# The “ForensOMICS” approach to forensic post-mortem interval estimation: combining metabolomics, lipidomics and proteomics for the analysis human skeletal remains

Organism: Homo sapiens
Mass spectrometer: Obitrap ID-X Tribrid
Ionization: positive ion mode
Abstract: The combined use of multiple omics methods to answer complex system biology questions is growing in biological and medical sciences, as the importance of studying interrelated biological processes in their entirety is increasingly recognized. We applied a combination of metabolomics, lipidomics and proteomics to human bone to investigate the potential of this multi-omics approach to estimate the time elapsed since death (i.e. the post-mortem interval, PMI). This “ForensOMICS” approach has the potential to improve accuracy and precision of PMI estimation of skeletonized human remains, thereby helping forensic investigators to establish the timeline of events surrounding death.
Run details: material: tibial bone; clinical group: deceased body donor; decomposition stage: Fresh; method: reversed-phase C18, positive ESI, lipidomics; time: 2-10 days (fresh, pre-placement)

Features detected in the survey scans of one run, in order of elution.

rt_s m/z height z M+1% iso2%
424 537.677 8.0e5 - - -
425 637.115 6.7e5 - - -
425 731.606 8.9e5 - - -
425 797.999 6.6e5 - - -
426 549.063 1.5e6 - - -
426 945.652 9.7e5 - - -
426 703.576 8.1e5 - - -
427 806.613 9.7e5 - - -
427 957.700 7.4e5 - - -
428 768.592 3.2e6 1 58 -
428 611.465 2.4e6 - - -
428 790.587 2.0e6 - - -
428 826.639 1.5e6 1 59 -
428 813.663 1.3e6 - - -
428 856.685 1.2e6 - - -
428 756.599 1.2e6 1 74 -
428 871.664 1.1e6 - - -
428 833.638 1.0e6 1 67 -
428 1008.805 9.4e5 - - -
428 842.702 9.4e5 - - -
428 687.934 9.3e5 - - -
428 887.659 9.1e5 - - -
428 972.781 8.6e5 - - -
428 645.498 8.1e5 - - -
428 512.504 6.6e5 - - -
428 452.359 6.5e5 - - -
428 784.629 2.9e6 - - -
428 724.572 1.8e6 1 56 -
428 750.588 1.5e6 1 48 -
428 606.509 1.3e6 - - -
428 718.575 1.3e6 1 41 -
428 814.674 1.2e6 1 44 -
428 1007.795 8.2e5 - - -
428 775.569 7.2e5 - - -
428 656.509 6.8e5 - - -
429 826.676 3.6e6 1 50 -
429 1168.850 3.3e6 1 73 31
429 864.692 3.3e6 1 63 -
429 982.789 3.2e6 1 52 -
429 838.676 3.2e6 1 53 -
429 810.644 3.2e6 1 48 -
429 770.613 2.8e6 1 49 -
429 832.634 2.3e6 - - -
429 675.481 2.3e6 - - -
429 1096.793 2.3e6 - - -
429 956.774 2.3e6 1 71 -
429 1012.802 2.3e6 1 64 29
429 812.660 2.3e6 - - -
429 950.727 2.3e6 - - -
429 369.353 2.1e6 - - -
429 523.376 2.1e6 - - -
429 902.127 2.0e6 - - -
429 845.647 2.0e6 1 45 -
429 976.744 1.9e6 1 58 -
429 958.733 1.8e6 1 54 -
429 913.674 1.6e6 - - -
429 862.674 1.5e6 1 47 -
429 797.668 1.5e6 - - -
429 971.754 1.5e6 - - -
429 923.773 1.4e6 - - -
429 787.569 1.4e6 1 56 -
429 656.546 1.4e6 - - -
429 994.752 1.4e6 1 72 -
429 752.603 1.4e6 - - -
429 672.537 1.4e6 - - -
429 836.660 1.3e6 1 67 -
429 714.588 1.3e6 - - -
429 928.738 1.3e6 1 64 -
429 1009.742 1.3e6 1 56 -
429 672.578 1.2e6 1 46 -
429 998.782 1.2e6 - - -
429 996.766 1.1e6 1 67 -
429 698.556 1.1e6 - - -
429 880.686 1.1e6 1 72 -
429 820.629 1.1e6 1 42 -
429 942.741 1.1e6 - - -
429 854.668 1.1e6 1 71 -
429 831.595 1.1e6 - - -
429 731.961 1.1e6 - - -
429 1126.830 1.0e6 - - -
429 1082.804 1.0e6 - - -
429 612.468 9.9e5 - - -
429 792.635 9.6e5 - - -
429 761.552 9.5e5 - - -
429 677.533 9.4e5 - - -
429 778.620 9.2e5 - - -
429 854.706 9.1e5 - - -
429 857.688 8.9e5 1 70 -
429 611.525 8.8e5 - - -
429 1040.831 8.8e5 - - -
429 985.731 8.8e5 - - -
429 970.794 8.5e5 - - -
429 828.652 8.2e5 - - -
429 1038.820 8.0e5 - - -
429 775.987 7.5e5 - - -
429 1002.760 7.4e5 - - -
429 872.667 7.4e5 - - -
429 1000.801 6.9e5 - - -
429 664.461 6.8e5 - - -
429 968.166 6.8e5 - - -
429 756.634 6.8e5 - - -
429 910.124 6.6e5 - - -
430 794.609 2.9e6 1 51 -
430 742.576 2.2e6 1 43 -
430 1184.845 1.6e6 - - -
430 785.633 1.5e6 - - -
430 996.809 1.5e6 1 83 -
430 1006.791 1.4e6 - - -
430 906.701 1.2e6 1 53 -
430 1004.774 8.8e5 1 54 -
430 850.713 8.4e5 1 70 -
430 526.395 7.0e5 - - -
430 439.383 6.8e5 - - -
430 1010.821 6.6e5 - - -
431 808.629 3.2e6 1 48 -
431 898.685 9.0e5 - - -
431 772.584 7.8e5 1 75 -
431 810.601 7.7e5 - - -
431 643.908 7.2e5 - - -
433 696.541 3.1e6 1 39 -
433 861.669 2.1e6 - - -
433 891.710 1.7e6 - - -
433 939.688 1.4e6 - - -
433 740.604 1.1e6 - - -
433 814.638 1.1e6 - - -
433 524.709 1.1e6 - - -
433 942.708 8.9e5 - - -
433 741.607 8.7e5 - - -
433 660.524 8.6e5 - - -
433 701.496 8.4e5 - - -
433 637.540 7.8e5 - - -
433 619.529 7.5e5 - - -
433 769.638 7.2e5 - - -
433 702.500 6.7e5 - - -
434 800.622 6.7e5 - - -
437 535.400 3.5e6 - - -
437 524.504 3.4e6 1 32 -
437 659.519 2.3e6 - - -
437 506.494 2.1e6 1 42 -
437 548.728 1.8e6 - - -
437 897.678 1.8e6 - - -
437 705.013 1.7e6 - - -
437 852.654 1.5e6 1 82 -
437 766.619 1.3e6 - - -
437 571.460 1.3e6 - - -
437 615.487 1.2e6 - - -
437 568.735 1.0e6 - - -
437 584.474 9.9e5 - - -
437 713.011 9.0e5 - - -
437 483.879 9.0e5 - - -
437 612.427 8.9e5 - - -
437 408.369 7.6e5 - - -
437 909.623 7.5e5 - - -
437 738.587 6.8e5 - - -
437 596.510 6.8e5 - - -
437 466.411 6.8e5 - - -
437 599.380 6.7e5 - - -
437 567.028 6.5e5 - - -
437 744.588 2.4e6 1 50 -
437 563.069 2.1e6 1 29 -
437 710.593 1.9e6 - - -
437 469.361 7.9e5 2 46 -
437 594.947 7.4e5 - - -
437 632.525 7.4e5 - - -
437 683.565 7.0e5 - - -
437 378.359 6.7e5 - - -
437 866.600 6.7e5 - - -
437 668.984 6.6e5 - - -
437 646.971 6.6e5 - - -
438 786.643 8.2e5 1 47 -
438 724.528 6.6e5 - - -
439 719.607 2.2e6 1 57 -
439 770.650 1.0e6 1 53 -
439 798.681 9.7e5 - - -
439 878.670 8.7e5 - - -
439 711.596 8.4e5 - - -
439 803.600 6.7e5 - - -
442 522.597 2.2e6 - - -
442 682.562 1.9e6 - - -
442 722.557 7.4e5 - - -
444 790.558 2.6e6 - - -
444 890.707 2.4e6 - - -
444 923.693 2.2e6 1 64 -
444 592.420 1.9e6 - - -
444 796.666 1.3e6 - - -
444 612.761 9.0e5 - - -
444 583.745 8.5e5 - - -
444 698.556 7.4e5 - - -
444 601.471 6.7e5 - - -
445 821.571 3.5e6 - - -
445 924.139 1.7e6 - - -
445 921.683 1.7e6 - - -
445 880.614 1.7e6 - - -
445 636.780 1.4e6 - - -
445 568.401 1.4e6 - - -
445 877.663 1.3e6 - - -
445 775.484 1.3e6 - - -
445 1141.822 1.2e6 - - -
445 712.572 1.1e6 - - -
445 895.663 1.1e6 - - -
445 910.123 1.1e6 - - -
445 539.719 1.0e6 - - -
445 753.973 8.7e5 - - -
445 734.490 8.6e5 - - -
445 665.921 8.5e5 - - -
445 709.947 8.3e5 - - -
445 584.437 8.1e5 - - -
445 735.022 7.9e5 - - -
445 859.103 7.8e5 - - -
445 523.002 7.7e5 - - -
445 1038.776 7.6e5 - - -
445 818.648 7.6e5 - - -
445 672.490 7.6e5 - - -
445 980.815 7.4e5 - - -
445 672.525 7.1e5 - - -
445 824.696 6.8e5 - - -
445 673.496 6.6e5 - - -
445 967.664 6.5e5 2 70 -
445 741.607 6.5e5 - - -
447 829.616 1.0e6 - - -
447 850.554 8.5e5 - - -
448 724.572 8.0e5 - - -
450 708.577 1.7e6 1 46 -
450 552.352 6.4e5 - - -
451 1022.822 1.2e6 1 63 -
451 826.637 1.1e6 - - -
451 767.622 9.7e5 - - -
451 854.706 8.8e5 - - -
451 666.131 8.8e5 - - -
451 809.632 8.3e5 - - -
451 596.510 8.0e5 - - -
451 508.326 7.9e5 - - -
451 980.815 7.8e5 1 58 -
451 878.669 7.5e5 - - -
451 736.609 1.4e6 1 48 -
451 792.634 1.4e6 1 55 -
451 672.577 1.0e6 - - -
451 700.608 7.9e5 - - -
452 973.787 1.8e6 - - -
452 764.603 1.1e6 - - -
452 768.597 7.1e5 - - -
452 841.657 6.7e5 - - -
452 561.449 7.0e5 - - -
452 656.532 6.6e5 - - -
453 780.599 1.1e6 - - -
454 622.440 1.0e6 - - -
454 714.587 9.1e5 1 51 -
454 729.599 7.9e5 - - -
454 775.986 6.8e5 - - -
454 408.369 6.8e5 - - -
454 705.524 6.6e5 - - -
454 637.115 7.7e5 - - -
454 419.316 6.8e5 - - -
455 563.467 2.4e6 1 35 -
455 608.525 2.3e6 1 42 -
455 712.572 1.9e6 1 46 -
455 556.493 8.1e5 - - -
455 983.795 8.0e5 - - -
455 537.677 8.0e5 3 51 -
456 698.593 1.4e6 - - -
456 820.665 1.1e6 - - -
456 790.620 9.6e5 - - -
456 665.797 7.7e5 - - -
456 536.404 6.6e5 - - -
456 888.692 6.4e5 - - -
456 509.699 8.0e5 - - -
457 809.653 3.3e6 - - -
457 840.654 1.1e6 - - -
457 621.393 7.3e5 2 57 -
457 959.716 7.1e5 - - -
457 808.582 8.3e5 - - -
458 801.584 8.9e5 - - -
459 582.509 2.6e6 1 42 -
459 738.588 2.6e6 1 46 -
459 884.716 2.1e6 - - -
459 622.105 1.8e6 - - -
459 968.808 1.7e6 - - -
459 782.613 1.7e6 - - -
459 748.583 1.6e6 1 44 -
459 794.650 1.6e6 1 58 -
459 766.619 1.6e6 - - -
459 982.789 1.6e6 - - -
459 940.706 1.5e6 - - -
459 850.676 1.5e6 - - -
459 789.612 1.5e6 - - -
459 587.465 1.3e6 1 42 -
459 768.634 1.2e6 1 62 -
459 822.682 1.2e6 1 79 -
459 665.420 1.1e6 - - -
459 547.472 1.1e6 - - -
459 687.432 1.0e6 - - -
459 794.613 9.6e5 - - -
459 946.655 8.5e5 - - -
459 422.385 8.2e5 - - -
459 889.675 7.9e5 - - -
459 903.745 7.7e5 - - -
459 995.830 7.4e5 - - -
459 738.624 7.4e5 - - -
459 909.622 7.3e5 - - -
462 776.572 8.2e5 - - -
462 826.637 6.4e5 - - -
463 1124.824 3.3e6 - - -
463 992.810 3.1e6 1 55 -
463 1168.850 3.0e6 1 73 27
463 904.692 2.9e6 1 68 -
463 972.783 2.5e6 - - -
463 1008.739 2.4e6 - - -
463 943.722 2.1e6 - - -
463 700.571 2.1e6 - - -
463 876.661 2.1e6 - - -
463 967.722 2.0e6 - - -
463 1096.793 1.9e6 - - -
463 964.713 1.9e6 - - -
463 966.722 1.7e6 - - -
463 942.739 1.7e6 - - -
463 828.655 1.6e6 1 46 -
463 1184.845 1.6e6 1 80 -
463 980.774 1.5e6 1 64 -
463 726.624 1.4e6 1 52 -
463 970.769 1.3e6 - - -
463 1024.837 1.2e6 1 77 -
463 703.541 1.1e6 - - -
463 638.609 1.1e6 1 45 -
463 1042.846 1.1e6 - - -
463 1014.813 1.1e6 1 65 -
463 1006.828 1.0e6 1 68 -
463 922.684 9.1e5 - - -
463 851.678 8.6e5 - - -
463 871.664 8.5e5 - - -
463 1082.804 8.5e5 - - -
463 900.732 8.3e5 - - -
463 745.623 7.8e5 - - -
463 859.103 7.6e5 - - -
463 887.732 7.1e5 - - -
463 742.618 6.7e5 - - -
463 612.427 6.7e5 - - -
464 816.640 3.0e6 1 45 -
464 976.815 2.7e6 1 77 -
464 842.707 2.3e6 1 65 -
464 1037.775 2.2e6 1 35 -
464 572.432 1.9e6 - - -
464 790.588 1.5e6 - - -
464 1053.770 1.2e6 - - -
464 945.652 1.2e6 - - -
464 924.641 1.1e6 - - -
464 888.111 1.0e6 - - -
464 968.166 1.0e6 - - -
464 775.485 9.8e5 - - -
464 699.597 9.6e5 - - -
464 768.598 9.5e5 - - -
464 718.538 9.5e5 - - -
464 1040.832 9.4e5 - - -
464 797.498 9.0e5 - - -
464 709.948 8.9e5 - - -
464 819.511 7.6e5 - - -
464 596.510 7.5e5 - - -
464 540.411 7.4e5 - - -
464 886.726 7.2e5 - - -
464 799.682 6.9e5 - - -
464 806.614 6.7e5 - - -
464 768.553 6.7e5 - - -
464 601.471 6.5e5 - - -
464 854.670 2.8e6 1 71 29
464 770.614 2.0e6 1 50 -
464 870.733 1.3e6 1 60 -
464 643.407 1.2e6 - - -
464 636.446 1.1e6 - - -
464 910.124 9.6e5 - - -
464 583.411 9.1e5 - - -
464 969.814 8.3e5 - - -
464 848.661 8.2e5 - - -
464 583.577 8.1e5 - - -
464 656.531 7.0e5 - - -
464 852.653 6.6e5 - - -
465 728.594 2.3e6 - - -
465 915.690 1.6e6 - - -
465 1076.031 1.2e6 1 73 -
465 1098.013 1.1e6 1 106 -
465 714.588 9.8e5 1 67 -
465 846.681 8.3e5 - - -
465 502.499 7.0e5 - - -
465 1004.812 6.9e5 - - -
465 847.663 6.6e5 - - -
465 505.390 3.1e6 - - -
465 698.593 1.9e6 - - -
465 732.547 1.4e6 - - -
465 539.050 1.4e6 - - -
465 377.327 1.3e6 - - -
465 580.430 1.2e6 - - -
465 528.407 1.1e6 - - -
465 607.764 1.1e6 - - -
465 881.117 9.0e5 - - -
465 612.761 7.5e5 - - -
465 686.558 7.2e5 - - -
466 668.619 1.6e6 1 57 -
466 740.604 1.2e6 1 46 -
466 469.361 8.4e5 - - -
466 941.705 2.8e6 - - -
466 566.478 2.3e6 1 47 -
466 755.621 2.0e6 - - -
